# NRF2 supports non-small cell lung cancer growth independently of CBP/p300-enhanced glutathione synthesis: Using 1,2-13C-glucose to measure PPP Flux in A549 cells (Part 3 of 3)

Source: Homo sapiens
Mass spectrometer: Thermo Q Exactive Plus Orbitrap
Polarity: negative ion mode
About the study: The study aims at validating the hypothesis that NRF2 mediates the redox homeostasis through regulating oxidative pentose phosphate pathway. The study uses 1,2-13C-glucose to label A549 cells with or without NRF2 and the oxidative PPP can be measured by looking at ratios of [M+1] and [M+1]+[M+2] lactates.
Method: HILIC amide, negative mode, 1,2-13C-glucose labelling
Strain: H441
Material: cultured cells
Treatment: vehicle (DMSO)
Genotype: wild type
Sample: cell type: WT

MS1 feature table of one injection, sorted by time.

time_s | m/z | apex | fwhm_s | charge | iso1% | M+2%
73 | 154.993 | 3.1e5 | 7 | - | - | -
73 | 171.957 | 6.0e5 | 2 | - | - | -
73 | 446.263 | 3.2e5 | 1 | - | - | -
74 | 115.039 | 3.8e6 | 1 | 1 | 6 | 3
74 | 392.241 | 2.6e6 | 2 | 1 | 19 | -
74 | 173.118 | 1.8e6 | 2 | 1 | 12 | -
74 | 389.266 | 1.3e6 | 1 | 1 | 21 | -
74 | 83.024 | 1.0e6 | 2 | - | - | -
74 | 396.087 | 8.2e5 | 2 | 1 | 20 | -
74 | 215.014 | 3.1e5 | 3 | - | - | -
74 | 123.901 | 4.0e6 | 7 | - | - | -
74 | 556.397 | 2.9e6 | 2 | 1 | 31 | 8
74 | 619.393 | 2.3e6 | 2 | 1 | 31 | 9
74 | 65.013 | 2.1e6 | 1 | - | - | -
74 | 289.102 | 2.0e6 | 2 | 1 | 15 | -
74 | 125.899 | 1.6e6 | 17 | - | - | -
74 | 199.145 | 1.5e6 | 2 | 1 | 11 | -
74 | 242.176 | 1.4e6 | 2 | - | - | -
74 | 245.151 | 1.1e6 | 2 | 1 | 14 | -
74 | 399.287 | 9.4e5 | 2 | 1 | 20 | -
74 | 761.583 | 9.2e5 | 2 | 1 | 48 | 21
74 | 528.274 | 6.9e5 | 2 | 1 | 39 | -
74 | 297.134 | 6.7e5 | 2 | - | - | -
74 | 225.124 | 6.5e5 | 1 | - | - | -
74 | 462.283 | 5.0e5 | 2 | - | - | -
74 | 604.393 | 4.3e5 | 2 | 1 | 29 | -
74 | 226.156 | 3.9e5 | 1 | - | - | -
74 | 375.250 | 3.8e5 | 1 | - | - | -
74 | 563.367 | 3.5e5 | 2 | 1 | 43 | -
74 | 357.156 | 3.2e5 | 2 | - | - | -
74 | 448.267 | 8.2e5 | 2 | - | - | -
74 | 223.798 | 5.8e5 | 2 | - | - | -
74 | 416.277 | 4.8e5 | 2 | - | - | -
74 | 510.355 | 4.6e5 | 2 | 1 | 30 | -
74 | 187.133 | 4.2e5 | 2 | - | - | -
74 | 121.040 | 3.7e5 | 2 | - | - | -
74 | 255.114 | 3.5e5 | 2 | - | - | -
74 | 727.524 | 3.5e5 | 2 | 1 | 40 | -
74 | 228.135 | 3.4e5 | 2 | - | - | -
74 | 221.800 | 3.3e5 | 6 | - | - | -
74 | 573.351 | 3.2e5 | 2 | - | - | -
74 | 321.142 | 1.7e6 | 2 | 1 | 14 | -
74 | 346.872 | 1.1e6 | 9 | - | - | -
74 | 385.271 | 1.0e6 | 2 | 1 | 22 | -
74 | 348.870 | 8.8e5 | 10 | - | - | -
74 | 157.086 | 4.7e5 | 8 | - | - | -
74 | 385.235 | 4.3e5 | 2 | - | - | -
74 | 492.269 | 3.9e5 | 2 | - | - | -
75 | 419.252 | 1.9e6 | 2 | 1 | 20 | -
75 | 307.112 | 1.1e6 | 2 | 1 | 15 | -
75 | 422.252 | 4.6e5 | 2 | - | - | -
75 | 485.283 | 4.0e5 | 1 | 1 | 34 | -
75 | 370.108 | 3.6e5 | 2 | - | - | -
75 | 590.378 | 3.3e5 | 2 | 1 | 27 | -
75 | 449.262 | 8.0e5 | 2 | 1 | 20 | -
75 | 65.013 | 2.0e6 | 3 | - | - | -
75 | 123.055 | 3.8e5 | 116 | - | - | -
75 | 116.927 | 1.8e6 | 1 | - | - | -
75 | 187.061 | 1.0e6 | 6 | 1 | 10 | -
75 | 148.906 | 4.7e5 | 3 | - | - | -
76 | 134.046 | 2.7e6 | 27 | 1 | 9 | -
76 | 146.965 | 1.8e6 | 3 | - | - | -
76 | 605.378 | 1.2e6 | 3 | 1 | 32 | 7
76 | 122.975 | 1.2e6 | 4 | - | - | -
76 | 214.108 | 2.7e6 | 6 | 1 | 13 | -
76 | 554.347 | 4.3e5 | 2 | 1 | 32 | -
76 | 186.113 | 1.1e6 | 7 | - | - | -
76 | 355.224 | 4.3e5 | 4 | 1 | 19 | -
77 | 542.382 | 3.3e6 | 4 | 1 | 32 | 6
77 | 116.927 | 2.6e6 | 3 | - | - | -
77 | 172.957 | 7.0e5 | 6 | - | - | -
77 | 132.867 | 5.3e5 | 4 | - | - | -
77 | 408.165 | 4.4e5 | 9 | - | - | -
77 | 94.979 | 4.6e5 | 11 | - | - | -
77 | 153.981 | 3.3e5 | 6 | - | - | -
78 | 65.013 | 1.9e6 | 2 | - | - | -
78 | 136.990 | 3.1e5 | 7 | - | - | -
78 | 132.867 | 5.2e5 | 2 | - | - | -
78 | 87.008 | 4.4e5 | 2 | - | - | -
78 | 434.251 | 4.6e6 | 4 | 1 | 24 | 4
78 | 407.232 | 8.1e5 | 4 | 1 | 26 | 27
78 | 127.001 | 7.1e5 | 1 | - | - | -
78 | 173.045 | 4.2e5 | 5 | - | - | -
79 | 373.262 | 4.4e5 | 7 | 1 | 17 | -
79 | 208.934 | 3.6e5 | 4 | - | - | -
79 | 122.975 | 1.7e6 | 4 | - | - | -
79 | 339.229 | 9.4e5 | 7 | - | - | -
79 | 372.259 | 3.1e6 | 17 | - | - | -
79 | 116.927 | 2.7e6 | 2 | - | - | -
79 | 146.965 | 1.0e6 | 3 | - | - | -
79 | 78.918 | 8.5e5 | 1 | - | - | -
79 | 471.181 | 3.4e5 | 5 | - | - | -
80 | 80.916 | 1.6e6 | 1 | - | - | -
80 | 149.944 | 4.4e5 | 4 | - | - | -
80 | 65.013 | 3.1e6 | 3 | - | - | -
80 | 146.907 | 7.8e5 | 3 | - | - | -
81 | 116.927 | 1.9e6 | 3 | - | - | -
81 | 252.884 | 3.2e5 | 8 | - | - | -
81 | 165.894 | 7.9e5 | 13 | - | - | -
81 | 254.882 | 3.6e5 | 13 | - | - | -
82 | 169.849 | 4.6e6 | 10 | - | - | -
82 | 163.896 | 8.9e5 | 12 | - | - | -
82 | 452.185 | 1.4e6 | 12 | - | - | -
82 | 258.782 | 1.3e6 | 6 | - | - | -
82 | 256.784 | 6.9e5 | 6 | - | - | -
82 | 311.698 | 4.2e5 | 7 | - | - | -
82 | 249.100 | 3.2e5 | 10 | - | - | -
82 | 260.781 | 6.5e5 | 6 | - | - | -
83 | 167.851 | 3.0e6 | 10 | - | - | -
83 | 392.820 | 1.7e6 | 11 | - | - | -
83 | 171.847 | 1.3e6 | 10 | - | - | -
83 | 390.822 | 1.3e6 | 11 | - | - | -
83 | 222.765 | 7.5e5 | 12 | - | - | -
83 | 313.696 | 4.1e5 | 8 | - | - | -
83 | 224.763 | 5.8e5 | 12 | - | - | -
83 | 301.683 | 4.7e5 | 10 | - | - | -
84 | 220.767 | 3.5e5 | 11 | - | - | -
84 | 65.013 | 2.3e6 | 5 | - | - | -
84 | 182.824 | 1.4e6 | 9 | - | - | -
84 | 112.998 | 5.7e5 | 5 | - | - | -
85 | 180.826 | 7.3e5 | 10 | - | - | -
85 | 122.975 | 7.6e5 | 5 | - | - | -
85 | 394.817 | 5.8e5 | 11 | - | - | -
85 | 116.927 | 1.4e6 | 4 | - | - | -
86 | 184.822 | 7.2e5 | 9 | - | - | -
86 | 303.681 | 4.9e5 | 11 | - | - | -
86 | 181.842 | 3.1e5 | 10 | - | - | -
86 | 127.001 | 7.8e5 | 2 | - | - | -
86 | 179.844 | 3.7e5 | 9 | - | - | -
86 | 248.845 | 3.1e5 | 6 | - | - | -
87 | 168.998 | 6.8e5 | 9 | - | - | -
88 | 61.017 | 5.0e6 | 2 | - | - | -
89 | 180.841 | 2.7e6 | 10 | - | - | -
89 | 178.843 | 2.7e6 | 10 | - | - | -
89 | 249.099 | 3.1e5 | 4 | - | - | -
89 | 73.028 | 6.4e5 | 43 | - | - | -
89 | 624.306 | 5.7e5 | 12 | 1 | 32 | -
90 | 65.013 | 2.2e6 | 3 | - | - | -
90 | 134.894 | 9.0e5 | 3 | - | - | -
90 | 61.987 | 2.6e6 | 3 | - | - | -
90 | 134.046 | 2.2e6 | 12 | - | - | -
90 | 127.000 | 8.6e5 | 3 | - | - | -
91 | 214.144 | 3.9e6 | 8 | 1 | 13 | -
91 | 122.975 | 1.1e6 | 3 | - | - | -
91 | 99.044 | 5.8e5 | 5 | - | - | -
91 | 226.145 | 3.3e5 | 11 | - | - | -
91 | 61.017 | 4.7e6 | 2 | - | - | -
91 | 622.308 | 5.4e5 | 13 | - | - | -
91 | 471.181 | 4.2e5 | 5 | - | - | -
91 | 119.016 | 8.1e5 | 17 | - | - | -
92 | 121.028 | 6.3e5 | 11 | - | - | -
92 | 434.251 | 2.3e6 | 6 | 1 | 19 | 4
92 | 248.845 | 3.3e5 | 6 | - | - | -
92 | 146.907 | 4.5e5 | 2 | - | - | -
92 | 61.987 | 3.2e6 | 2 | - | - | -
92 | 407.232 | 3.5e5 | 6 | 1 | 26 | -
94 | 65.013 | 1.9e6 | 3 | - | - | -
94 | 127.001 | 8.3e5 | 1 | - | - | -
94 | 122.975 | 1.7e6 | 2 | - | - | -
95 | 166.050 | 3.5e6 | 5 | 1 | 9 | -
95 | 605.378 | 4.6e5 | 6 | - | - | -
95 | 385.271 | 4.2e5 | 15 | 1 | 22 | -
95 | 112.984 | 6.3e5 | 50 | - | - | -
95 | 172.957 | 5.5e5 | 9 | - | - | -
95 | 542.382 | 1.9e6 | 8 | 1 | 35 | 6
95 | 243.160 | 3.5e5 | 5 | - | - | -
96 | 111.019 | 8.7e5 | 6 | - | - | -
96 | 65.013 | 2.0e6 | 2 | - | - | -
97 | 90.018 | 3.2e6 | 1 | - | - | -
97 | 156.040 | 5.5e5 | 12 | - | - | -
97 | 125.899 | 4.0e5 | 5 | - | - | -
97 | 89.051 | 3.4e5 | 17 | - | - | -
97 | 61.017 | 5.1e6 | 2 | - | - | -
97 | 61.987 | 4.8e6 | 6 | - | - | -
97 | 119.016 | 7.4e5 | 18 | - | - | -
97 | 131.034 | 7.3e5 | 21 | - | - | -
97 | 115.014 | 5.9e5 | 5 | - | - | -
97 | 357.240 | 2.1e6 | 9 | 1 | 19 | 3
97 | 249.099 | 3.2e5 | 12 | - | - | -
98 | 122.975 | 1.7e6 | 4 | - | - | -
98 | 528.366 | 3.7e5 | 14 | - | - | -
98 | 159.102 | 3.2e5 | 5 | - | - | -
98 | 87.008 | 1.6e6 | 2 | - | - | -
98 | 89.014 | 1.6e6 | 2 | - | - | -
98 | 420.236 | 5.1e5 | 8 | 1 | 20 | -
98 | 133.041 | 3.3e5 | 15 | - | - | -
98 | 122.975 | 1.7e6 | 3 | 1 | 4 | -
98 | 87.044 | 1.1e6 | 19 | - | - | -
99 | 125.899 | 4.6e5 | 2 | - | - | -
99 | 65.013 | 2.1e6 | 3 | - | - | -
100 | 181.014 | 3.9e5 | 6 | - | - | -
100 | 146.965 | 2.3e6 | 7 | - | - | -
101 | 87.008 | 2.9e6 | 4 | - | - | -
101 | 135.970 | 7.6e5 | 33 | - | - | -
101 | 125.899 | 4.1e5 | 3 | - | - | -
102 | 61.017 | 4.8e6 | 1 | - | - | -
102 | 137.986 | 5.9e5 | 3 | - | - | -
102 | 293.147 | 3.1e5 | 8 | - | - | -
103 | 134.046 | 1.9e6 | 6 | 1 | 9 | -
103 | 122.975 | 1.6e6 | 3 | - | - | -
